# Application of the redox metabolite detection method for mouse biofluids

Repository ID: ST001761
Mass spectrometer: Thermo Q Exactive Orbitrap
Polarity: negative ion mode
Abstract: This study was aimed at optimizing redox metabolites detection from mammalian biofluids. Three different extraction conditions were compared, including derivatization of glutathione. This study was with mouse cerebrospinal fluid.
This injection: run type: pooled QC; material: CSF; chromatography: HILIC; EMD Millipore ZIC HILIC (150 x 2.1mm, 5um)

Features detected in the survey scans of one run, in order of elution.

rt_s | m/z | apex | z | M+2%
1115 | 94.030 | 1.7e4 | - | -
1115 | 207.103 | 1.5e4 | - | -
1116 | 364.991 | 3.4e4 | - | -
1116 | 306.985 | 5.0e4 | - | -
1116 | 134.047 | 2.7e4 | - | -
1116 | 196.936 | 2.2e4 | - | -
1116 | 225.186 | 1.6e4 | - | -
1118 | 169.087 | 3.5e4 | - | -
1118 | 127.040 | 2.9e4 | - | -
1118 | 165.997 | 2.4e4 | - | -
1118 | 123.045 | 2.3e4 | - | -
1118 | 296.883 | 2.3e4 | - | -
1118 | 191.020 | 1.9e4 | - | -
1118 | 255.901 | 1.5e4 | - | -
1119 | 141.056 | 2.3e4 | - | -
1119 | 148.962 | 2.1e4 | - | -
1119 | 126.020 | 2.0e4 | - | -
1119 | 96.988 | 1.7e4 | - | -
1119 | 119.035 | 1.6e4 | - | -
1119 | 139.015 | 1.6e4 | - | -
1121 | 280.207 | 2.1e4 | - | -
1121 | 276.927 | 1.7e4 | - | -
1121 | 152.043 | 1.7e4 | - | -
1121 | 109.029 | 1.6e4 | - | -
1123 | 364.991 | 9.7e4 | - | -
1123 | 306.986 | 8.9e4 | - | -
1123 | 149.061 | 2.8e4 | - | -
1123 | 194.906 | 2.7e4 | - | -
1123 | 232.925 | 2.5e4 | - | -
1123 | 213.143 | 2.3e4 | - | -
1123 | 152.989 | 2.1e4 | - | -
1123 | 221.118 | 2.1e4 | - | -
1124 | 376.861 | 7.0e4 | - | -
1124 | 169.087 | 5.1e4 | - | -
1124 | 134.047 | 2.8e4 | - | -
1124 | 94.038 | 2.2e4 | - | -
1124 | 102.064 | 1.7e4 | - | -
1124 | 139.077 | 1.7e4 | - | -
1124 | 126.092 | 1.7e4 | - | -
1124 | 212.075 | 1.5e4 | - | -
1126 | 159.103 | 3.0e4 | - | -
1126 | 211.134 | 2.3e4 | - | -
1126 | 416.854 | 1.9e4 | - | -
1126 | 239.202 | 1.6e4 | - | -
1126 | 130.051 | 1.5e4 | - | -
1127 | 187.061 | 2.4e4 | - | -
1127 | 143.035 | 2.4e4 | - | -
1127 | 123.056 | 2.3e4 | - | -
1127 | 108.022 | 1.6e4 | - | -
1129 | 364.991 | 1.3e5 | - | -
1129 | 416.947 | 4.3e4 | - | -
1129 | 152.989 | 3.3e4 | - | -
1129 | 145.014 | 3.1e4 | - | -
1129 | 234.158 | 3.1e4 | - | -
1129 | 294.135 | 2.0e4 | - | -
1129 | 267.233 | 1.8e4 | - | -
1129 | 186.115 | 1.6e4 | - | -
1129 | 140.035 | 1.6e4 | - | -
1129 | 194.965 | 1.5e4 | - | -
1130 | 194.952 | 1.2e5 | - | -
1130 | 96.977 | 5.5e4 | - | -
1130 | 276.901 | 4.4e4 | - | -
1130 | 197.155 | 1.6e4 | - | -
1130 | 343.871 | 1.5e4 | - | -
1132 | 166.023 | 2.5e4 | - | -
1132 | 201.077 | 1.9e4 | - | -
1132 | 232.950 | 1.8e4 | - | -
1132 | 173.118 | 1.8e4 | - | -
1132 | 220.936 | 1.6e4 | - | -
1133 | 274.925 | 1.7e4 | - | -
1135 | 294.912 | 8.6e4 | - | -
1135 | 299.888 | 2.2e4 | - | -
1135 | 460.843 | 2.1e4 | - | -
1135 | 464.991 | 1.8e4 | - | -
1135 | 111.028 | 1.8e4 | - | -
1135 | 139.040 | 1.5e4 | - | -
1136 | 364.991 | 1.2e5 | - | -
1136 | 395.969 | 9.8e4 | - | -
1136 | 306.985 | 7.5e4 | - | -
1136 | 179.056 | 2.5e4 | - | -
1136 | 141.056 | 2.4e4 | - | -
1136 | 233.191 | 2.2e4 | - | -
1136 | 240.950 | 1.9e4 | - | -
1136 | 236.174 | 1.8e4 | - | -
1136 | 362.993 | 1.8e4 | - | -
1136 | 126.020 | 1.8e4 | - | -
1136 | 313.079 | 1.7e4 | - | -
1136 | 323.874 | 1.6e4 | - | -
1136 | 191.129 | 1.6e4 | - | -
1138 | 96.977 | 5.6e4 | - | -
1138 | 154.015 | 4.7e4 | - | -
1138 | 144.030 | 1.8e4 | - | -
1138 | 169.098 | 1.7e4 | - | -
1138 | 207.139 | 1.7e4 | - | -
1138 | 294.179 | 1.5e4 | - | -
1139 | 257.981 | 3.2e4 | - | -
1139 | 332.062 | 3.1e4 | - | -
1139 | 208.954 | 2.2e4 | - | -
1139 | 145.014 | 1.9e4 | - | -
1139 | 212.002 | 1.9e4 | - | -
1139 | 94.030 | 1.8e4 | - | -
1141 | 123.009 | 1.8e4 | - | -
1141 | 416.947 | 1.7e4 | - | -
1141 | 235.905 | 1.7e4 | - | -
1141 | 227.129 | 1.5e4 | - | -
1141 | 234.933 | 1.5e4 | - | -
1142 | 194.906 | 2.6e4 | - | -
1142 | 436.827 | 1.6e4 | - | -
1142 | 239.140 | 1.5e4 | - | -
1144 | 316.894 | 6.9e4 | - | -
1144 | 112.999 | 2.7e4 | - | -
1144 | 252.944 | 1.9e4 | - | -
1144 | 108.022 | 1.7e4 | - | -
1144 | 254.932 | 1.6e4 | - | -
1145 | 364.991 | 6.0e4 | - | -
1145 | 122.025 | 4.7e4 | - | -
1145 | 238.889 | 1.8e4 | - | -
1145 | 97.030 | 1.7e4 | - | -
1145 | 121.066 | 1.6e4 | - | -
1145 | 125.036 | 1.5e4 | - | -
1147 | 93.019 | 5.3e4 | - | -
1147 | 96.009 | 2.1e4 | - | -
1147 | 113.036 | 2.0e4 | - | -
1147 | 372.067 | 1.8e4 | - | -
1147 | 197.097 | 1.7e4 | - | -
1147 | 173.046 | 1.6e4 | - | -
1147 | 213.150 | 1.5e4 | - | -
1148 | 342.873 | 1.8e4 | - | -
1148 | 344.854 | 1.6e4 | - | -
1148 | 282.904 | 1.5e4 | - | -
1150 | 256.916 | 1.9e4 | - | -
1150 | 343.871 | 1.9e4 | - | -
1150 | 212.075 | 1.8e4 | - | -
1150 | 216.934 | 1.8e4 | - | -
1150 | 94.038 | 1.7e4 | - | -
1150 | 315.058 | 1.5e4 | - | -
1151 | 328.879 | 9.7e4 | - | -
1151 | 167.038 | 2.7e4 | - | -
1151 | 299.888 | 2.0e4 | - | -
1151 | 194.940 | 1.5e4 | - | -
1152 | 234.945 | 6.9e4 | - | -
1153 | 332.063 | 5.7e4 | - | -
1153 | 306.985 | 5.5e4 | - | -
1153 | 364.991 | 2.5e4 | - | -
1153 | 312.902 | 2.4e4 | - | -
1153 | 166.044 | 2.1e4 | - | -
1153 | 257.981 | 2.1e4 | - | -
1153 | 108.045 | 2.0e4 | - | -
1153 | 198.990 | 1.8e4 | - | -
1153 | 429.839 | 1.7e4 | - | -
1153 | 412.850 | 1.6e4 | - | -
1154 | 153.092 | 2.7e4 | - | -
1154 | 448.837 | 2.5e4 | - | -
1154 | 198.954 | 2.5e4 | - | -
1154 | 123.056 | 2.1e4 | - | -
1154 | 340.899 | 1.6e4 | - | -
1156 | 382.866 | 4.6e4 | - | -
1156 | 408.860 | 2.6e4 | - | -
1156 | 588.790 | 2.3e4 | - | -
1156 | 494.828 | 2.2e4 | - | -
1156 | 166.066 | 2.2e4 | - | -
1156 | 322.893 | 2.0e4 | - | -
1156 | 232.925 | 2.0e4 | - | -
1156 | 375.874 | 1.7e4 | - | -
1156 | 414.848 | 1.7e4 | - | -
1156 | 277.145 | 1.6e4 | - | -
1157 | 300.917 | 4.2e4 | - | -
1157 | 340.909 | 3.4e4 | - | -
1157 | 288.887 | 3.0e4 | - | -
1157 | 335.883 | 2.3e4 | - | -
1157 | 83.014 | 2.3e4 | - | -
1157 | 547.809 | 1.9e4 | - | -
1157 | 139.015 | 1.8e4 | - | -
1157 | 341.869 | 1.7e4 | - | -
1157 | 213.150 | 1.5e4 | - | -
1157 | 239.202 | 1.5e4 | - | -
1158 | 355.879 | 4.7e4 | 2 | -
1158 | 352.894 | 4.4e4 | - | -
1159 | 394.851 | 6.8e4 | - | -
1159 | 388.865 | 3.8e4 | - | -
1159 | 482.825 | 2.7e4 | - | -
1159 | 286.922 | 2.6e4 | - | -
1159 | 375.869 | 2.3e4 | - | -
1159 | 123.009 | 2.3e4 | - | -
1159 | 173.118 | 2.3e4 | - | -
1159 | 461.841 | 2.1e4 | - | -
1159 | 396.852 | 2.1e4 | - | -
1159 | 173.046 | 1.8e4 | - | -
1159 | 449.834 | 1.7e4 | - | -
1159 | 223.076 | 1.6e4 | - | -
1160 | 422.858 | 2.4e4 | - | -
1160 | 474.835 | 1.9e4 | - | -
1162 | 228.205 | 2.9e4 | - | -
1162 | 182.010 | 2.5e4 | - | -
1162 | 352.865 | 2.0e4 | - | -
1162 | 233.191 | 1.6e4 | - | -
1162 | 365.376 | 1.6e4 | - | -
1163 | 96.977 | 5.8e4 | - | -
1163 | 125.097 | 3.3e4 | - | -
1163 | 368.872 | 2.8e4 | - | -
1163 | 114.020 | 2.4e4 | - | -
1163 | 514.824 | 2.3e4 | - | -
1163 | 441.846 | 2.2e4 | - | -
1163 | 355.873 | 2.2e4 | - | -
1163 | 163.077 | 2.1e4 | - | -
1163 | 528.822 | 1.9e4 | - | -
1163 | 258.909 | 1.9e4 | - | -
1163 | 97.030 | 1.8e4 | - | -
1163 | 169.098 | 1.7e4 | - | -
1163 | 296.908 | 1.6e4 | - | -
1164 | 472.853 | 2.1e4 | - | -
1165 | 434.843 | 7.4e4 | - | -
1165 | 356.885 | 5.2e4 | - | -
1165 | 350.892 | 4.8e4 | - | -
1165 | 224.028 | 1.8e4 | - | -
1165 | 197.155 | 1.7e4 | - | -
1165 | 141.056 | 1.7e4 | - | -
1165 | 405.847 | 1.6e4 | - | -
1166 | 120.972 | 1.7e5 | - | -
1166 | 338.885 | 4.4e4 | - | -
1166 | 358.881 | 3.1e4 | - | -
1166 | 558.802 | 2.2e4 | - | -
1166 | 540.820 | 2.2e4 | - | -
1166 | 697.751 | 2.0e4 | - | -
1166 | 213.143 | 2.0e4 | - | -
1166 | 167.071 | 1.7e4 | - | -
1167 | 311.891 | 9.1e4 | - | -
1168 | 458.859 | 2.3e4 | - | -
1169 | 344.878 | 1.2e5 | - | -
1169 | 306.922 | 9.4e4 | - | -
1169 | 438.866 | 4.1e4 | - | -
1169 | 825.732 | 3.2e4 | - | -
1169 | 424.854 | 3.0e4 | - | -
1169 | 163.113 | 2.6e4 | - | -
1169 | 594.794 | 2.4e4 | - | -
1169 | 452.837 | 2.3e4 | - | -
1169 | 357.386 | 2.1e4 | - | -
1169 | 530.817 | 2.1e4 | - | -
1169 | 201.113 | 2.0e4 | - | -
1169 | 143.035 | 2.0e4 | - | -
1169 | 600.797 | 1.9e4 | - | -
1169 | 446.874 | 1.6e4 | - | -
1169 | 512.845 | 1.6e4 | - | -
1169 | 343.897 | 1.6e4 | - | -
1169 | 540.806 | 1.6e4 | - | -
1169 | 227.129 | 1.5e4 | - | -
1169 | 464.991 | 1.5e4 | - | -
1170 | 291.895 | 1.1e5 | - | -
1171 | 266.929 | 1.1e5 | - | -
1171 | 221.182 | 3.5e4 | - | -
1171 | 629.787 | 3.5e4 | - | -
1171 | 295.907 | 3.2e4 | - | -
1171 | 524.830 | 3.1e4 | - | -
1171 | 924.677 | 2.9e4 | - | -
1171 | 355.879 | 1.9e4 | - | -
1171 | 373.885 | 1.9e4 | - | -
1171 | 550.812 | 1.7e4 | - | -
1172 | 336.889 | 4.8e4 | - | -
1172 | 240.950 | 3.9e4 | - | -
1172 | 223.134 | 2.3e4 | - | -
1172 | 96.009 | 2.2e4 | - | -
1172 | 411.863 | 2.2e4 | - | -
1172 | 461.840 | 2.0e4 | - | -
1172 | 842.727 | 1.8e4 | - | -
1172 | 207.953 | 1.7e4 | - | -
1172 | 141.056 | 1.6e4 | - | -
1172 | 666.782 | 1.6e4 | - | -
1174 | 556.807 | 6.3e4 | - | -
1174 | 579.811 | 5.3e4 | - | -
1174 | 384.876 | 5.0e4 | - | -
1174 | 470.838 | 3.1e4 | - | -
1174 | 548.815 | 2.9e4 | - | -
1174 | 693.765 | 2.4e4 | - | -
1174 | 477.835 | 2.4e4 | - | -
1174 | 123.009 | 2.0e4 | - | -
1174 | 509.838 | 1.8e4 | - | -
1174 | 472.834 | 1.6e4 | - | -
1174 | 294.135 | 1.5e4 | - | -
1175 | 306.985 | 1.4e5 | - | -
1175 | 364.991 | 6.8e4 | - | -
1175 | 144.976 | 1.2e5 | - | -
1175 | 257.981 | 9.6e4 | - | -
1175 | 416.947 | 4.7e4 | - | -
1175 | 758.759 | 4.6e4 | - | -
1175 | 152.989 | 3.5e4 | - | -
1175 | 495.835 | 3.5e4 | - | -
1175 | 462.849 | 3.0e4 | - | -
1175 | 154.947 | 2.4e4 | - | -
1175 | 359.892 | 1.6e4 | - | -
1175 | 297.153 | 1.6e4 | - | -
1175 | 232.925 | 1.5e4 | - | -
1177 | 401.871 | 7.6e4 | 1 | -
1177 | 771.748 | 6.7e4 | - | -
1177 | 230.936 | 2.9e4 | - | -
1177 | 568.814 | 2.8e4 | - | -
1177 | 166.066 | 2.4e4 | - | -
1177 | 580.814 | 2.4e4 | - | -
1177 | 434.856 | 2.0e4 | - | -
1178 | 515.831 | 4.5e4 | - | -
1178 | 662.772 | 3.4e4 | - | -
1178 | 768.739 | 2.7e4 | - | -
1178 | 666.282 | 2.3e4 | - | -
1178 | 224.028 | 2.2e4 | - | -
1178 | 171.961 | 2.1e4 | - | -
1178 | 313.918 | 2.1e4 | - | -
1178 | 654.785 | 2.0e4 | - | -
1178 | 423.871 | 2.0e4 | - | -
1178 | 225.186 | 1.9e4 | - | -
1178 | 315.058 | 1.7e4 | - | -
1178 | 101.989 | 1.7e4 | - | -
1178 | 583.798 | 1.6e4 | - | -
1178 | 399.884 | 1.5e4 | - | -
1180 | 450.842 | 7.0e4 | - | -
1180 | 412.886 | 5.4e4 | - | -
1180 | 930.694 | 1.3e5 | - | -
1180 | 685.779 | 1.1e5 | 1 | -
1180 | 478.858 | 7.6e4 | - | -
1180 | 372.894 | 7.5e4 | - | -
1180 | 439.863 | 6.7e4 | - | -
1180 | 576.803 | 5.6e4 | - | -
1180 | 401.370 | 5.5e4 | - | -
1180 | 303.903 | 5.0e4 | - | -
1180 | 897.709 | 4.2e4 | - | -
1180 | 864.724 | 4.2e4 | - | -
1180 | 391.867 | 4.0e4 | - | -
1180 | 484.851 | 2.7e4 | - | -
1180 | 436.859 | 2.6e4 | - | -
1180 | 894.702 | 2.5e4 | - | -
1180 | 700.757 | 2.5e4 | - | -
1180 | 376.881 | 2.2e4 | - | -
1180 | 480.853 | 2.1e4 | - | -
1180 | 636.783 | 2.1e4 | - | -
1180 | 560.317 | 1.9e4 | - | -
1180 | 598.810 | 1.8e4 | - | -
1180 | 277.145 | 1.8e4 | - | -
1180 | 446.874 | 1.7e4 | - | -
1180 | 946.672 | 1.7e4 | - | -
1180 | 253.927 | 1.5e4 | - | -
1181 | 386.881 | 6.5e4 | - | -
1181 | 609.791 | 4.2e4 | - | -
1181 | 584.823 | 2.1e4 | - | -
1181 | 620.785 | 2.0e4 | - | -
1181 | 166.957 | 1.2e5 | - | -
1181 | 738.760 | 8.0e4 | - | -
1181 | 453.850 | 6.0e4 | - | -
1181 | 844.728 | 5.6e4 | - | -
1181 | 682.771 | 3.7e4 | - | -
1181 | 272.922 | 3.6e4 | - | -
1181 | 355.873 | 3.2e4 | - | -
1181 | 371.871 | 2.6e4 | - | -
1181 | 331.894 | 2.5e4 | - | -
1181 | 578.816 | 2.4e4 | - | -
1181 | 621.798 | 2.1e4 | - | -
1181 | 492.845 | 2.0e4 | - | -
1181 | 125.097 | 1.8e4 | - | -
1181 | 207.139 | 1.7e4 | - | -
1181 | 410.867 | 1.6e4 | - | -
1181 | 167.108 | 1.6e4 | - | -
1183 | 674.781 | 1.9e4 | - | -
1183 | 306.985 | 1.3e5 | - | -
1183 | 416.948 | 4.7e4 | - | -
1183 | 613.803 | 3.8e4 | - | -
1183 | 314.900 | 3.7e4 | - | -
1183 | 507.836 | 3.3e4 | - | -
1183 | 419.867 | 3.2e4 | - | -
1183 | 840.707 | 2.2e4 | - | -
1183 | 686.280 | 2.1e4 | 2 | -
1183 | 633.797 | 1.8e4 | - | -
1184 | 559.816 | 1.2e5 | 1 | -
1184 | 665.781 | 1.1e5 | 1 | -
1184 | 348.388 | 6.0e4 | 2 | -
1184 | 613.301 | 3.0e4 | - | -
1184 | 950.690 | 3.0e4 | - | -
1184 | 189.943 | 2.7e4 | - | -
1184 | 346.914 | 2.5e4 | - | -
1184 | 123.045 | 2.2e4 | - | -
1184 | 201.113 | 2.0e4 | - | -
1184 | 540.806 | 1.8e4 | - | -
1184 | 631.798 | 1.8e4 | - | -
1186 | 791.744 | 7.4e4 | - | -
1186 | 523.820 | 6.5e4 | - | -
1186 | 409.868 | 4.4e4 | - | -
1186 | 908.711 | 4.1e4 | - | -
1186 | 441.864 | 3.6e4 | - | -
1186 | 370.889 | 3.5e4 | - | -
1186 | 80.012 | 3.4e4 | - | -
1186 | 633.297 | 2.4e4 | - | -
1186 | 614.804 | 2.4e4 | - | -
1186 | 265.164 | 2.2e4 | - | -
1186 | 441.847 | 2.1e4 | - | -
1186 | 143.035 | 1.9e4 | - | -
1186 | 603.795 | 1.9e4 | - | -
1186 | 366.886 | 1.8e4 | - | -
1186 | 293.920 | 1.5e4 | - | -
1187 | 684.782 | 1.9e4 | - | -
1187 | 632.795 | 1.2e5 | - | -
1187 | 368.384 | 5.0e4 | 2 | -
1187 | 877.713 | 4.7e4 | - | -
1187 | 112.999 | 2.2e4 | - | -
1187 | 336.901 | 2.2e4 | - | -
